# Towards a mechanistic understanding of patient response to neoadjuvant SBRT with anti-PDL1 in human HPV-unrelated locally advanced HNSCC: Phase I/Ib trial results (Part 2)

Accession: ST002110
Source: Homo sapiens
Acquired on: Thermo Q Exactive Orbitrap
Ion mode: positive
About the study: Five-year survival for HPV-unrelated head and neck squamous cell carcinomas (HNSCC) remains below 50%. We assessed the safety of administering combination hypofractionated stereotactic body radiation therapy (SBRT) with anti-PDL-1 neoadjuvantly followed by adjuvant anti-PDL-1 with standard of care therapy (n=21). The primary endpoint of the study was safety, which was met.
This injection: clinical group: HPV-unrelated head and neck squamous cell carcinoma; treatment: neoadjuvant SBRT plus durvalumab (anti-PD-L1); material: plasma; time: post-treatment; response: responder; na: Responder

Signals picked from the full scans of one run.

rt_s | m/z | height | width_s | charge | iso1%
281 | 232.154 | 2.2e4 | 13 | - | -
281 | 75.935 | 1.9e4 | 4 | - | -
281 | 106.050 | 1.9e4 | 4 | - | -
281 | 190.050 | 2.2e4 | 3 | - | -
281 | 209.154 | 2.1e4 | 3 | - | -
281 | 296.863 | 2.2e4 | 5 | - | -
281 | 247.943 | 2.0e4 | 2 | - | -
282 | 135.926 | 3.3e4 | 19 | - | -
282 | 170.949 | 2.3e4 | 11 | - | -
282 | 325.220 | 2.3e4 | 12 | - | -
282 | 129.091 | 2.1e4 | 5 | - | -
282 | 88.004 | 2.5e4 | 5 | - | -
282 | 95.044 | 2.3e4 | 3 | - | -
283 | 153.938 | 2.3e4 | 10 | - | -
283 | 117.934 | 2.2e4 | 10 | - | -
283 | 155.070 | 2.8e4 | 28 | - | -
283 | 173.117 | 2.0e4 | 8 | - | -
284 | 212.003 | 2.7e4 | 6 | - | -
284 | 115.039 | 2.4e4 | 2 | - | -
284 | 172.997 | 2.1e4 | 5 | - | -
284 | 308.899 | 1.8e4 | 3 | - | -
285 | 101.011 | 3.4e4 | 11 | - | -
285 | 241.216 | 2.1e4 | 4 | - | -
286 | 157.948 | 2.8e4 | 23 | - | -
286 | 145.960 | 2.2e4 | 5 | - | -
286 | 324.883 | 2.1e4 | 3 | - | -
286 | 204.989 | 2.0e4 | 5 | - | -
287 | 129.055 | 2.8e4 | 8 | - | -
287 | 135.080 | 2.5e4 | 3 | - | -
287 | 139.087 | 2.3e4 | 8 | - | -
287 | 118.527 | 2.1e4 | 7 | - | -
287 | 135.102 | 2.0e4 | 4 | - | -
287 | 149.988 | 2.6e4 | 5 | - | -
288 | 173.960 | 2.4e4 | 5 | - | -
288 | 119.014 | 2.2e4 | 3 | - | -
288 | 173.030 | 1.8e4 | 3 | - | -
288 | 124.978 | 2.5e4 | 11 | - | -
288 | 347.012 | 2.5e4 | 23 | - | -
288 | 195.138 | 2.3e4 | 18 | - | -
288 | 83.536 | 2.3e4 | 8 | - | -
288 | 232.154 | 2.3e4 | 11 | - | -
288 | 252.943 | 2.3e4 | 3 | - | -
288 | 116.082 | 2.1e4 | 3 | - | -
289 | 99.014 | 9.3e4 | 7 | - | -
289 | 112.520 | 7.1e4 | 5 | - | -
289 | 354.012 | 2.5e4 | 8 | - | -
289 | 173.081 | 2.2e4 | 3 | - | -
289 | 212.003 | 2.2e4 | 5 | - | -
289 | 165.091 | 1.8e4 | 2 | - | -
289 | 183.138 | 2.3e4 | 3 | - | -
289 | 100.024 | 2.0e4 | 5 | - | -
289 | 296.863 | 2.4e4 | 8 | - | -
289 | 101.096 | 2.4e4 | 10 | - | -
289 | 209.154 | 2.2e4 | 7 | - | -
290 | 180.950 | 3.2e4 | 10 | - | -
290 | 99.092 | 2.3e4 | 4 | - | -
290 | 103.956 | 2.2e4 | 6 | - | -
290 | 234.956 | 2.0e4 | 4 | - | -
291 | 101.011 | 3.8e4 | 8 | - | -
291 | 167.070 | 1.9e4 | 4 | - | -
292 | 190.050 | 2.9e4 | 5 | - | -
292 | 243.986 | 2.7e4 | 7 | - | -
292 | 182.948 | 2.6e4 | 8 | - | -
292 | 208.039 | 2.1e4 | 4 | - | -
292 | 322.948 | 2.1e4 | 3 | - | -
292 | 213.185 | 1.9e4 | 6 | - | -
292 | 136.925 | 2.4e4 | 7 | - | -
292 | 170.949 | 2.3e4 | 4 | - | -
292 | 129.054 | 2.5e4 | 7 | - | -
292 | 241.216 | 2.5e4 | 11 | - | -
293 | 269.902 | 1.8e4 | 3 | - | -
294 | 112.520 | 6.6e4 | 2 | - | -
294 | 153.938 | 2.7e4 | 2 | - | -
294 | 217.959 | 2.5e4 | 3 | - | -
294 | 125.961 | 2.3e4 | 5 | - | -
295 | 101.012 | 3.8e4 | 4 | - | -
295 | 83.536 | 2.3e4 | 3 | - | -
295 | 112.076 | 2.2e4 | 5 | - | -
295 | 354.011 | 2.1e4 | 2 | - | -
295 | 163.998 | 2.3e4 | 3 | - | -
295 | 152.036 | 2.3e4 | 7 | - | -
296 | 129.091 | 2.4e4 | 5 | - | -
296 | 135.102 | 2.1e4 | 3 | - | -
296 | 102.508 | 2.0e4 | 3 | - | -
297 | 101.011 | 3.3e4 | 3 | - | -
297 | 116.524 | 2.1e4 | 2 | - | -
297 | 93.070 | 1.8e4 | 2 | - | -
298 | 180.951 | 2.4e4 | 2 | - | -
298 | 101.079 | 2.2e4 | 3 | - | -
299 | 144.961 | 2.6e4 | 9 | - | -
299 | 132.035 | 3.9e4 | 3 | - | -
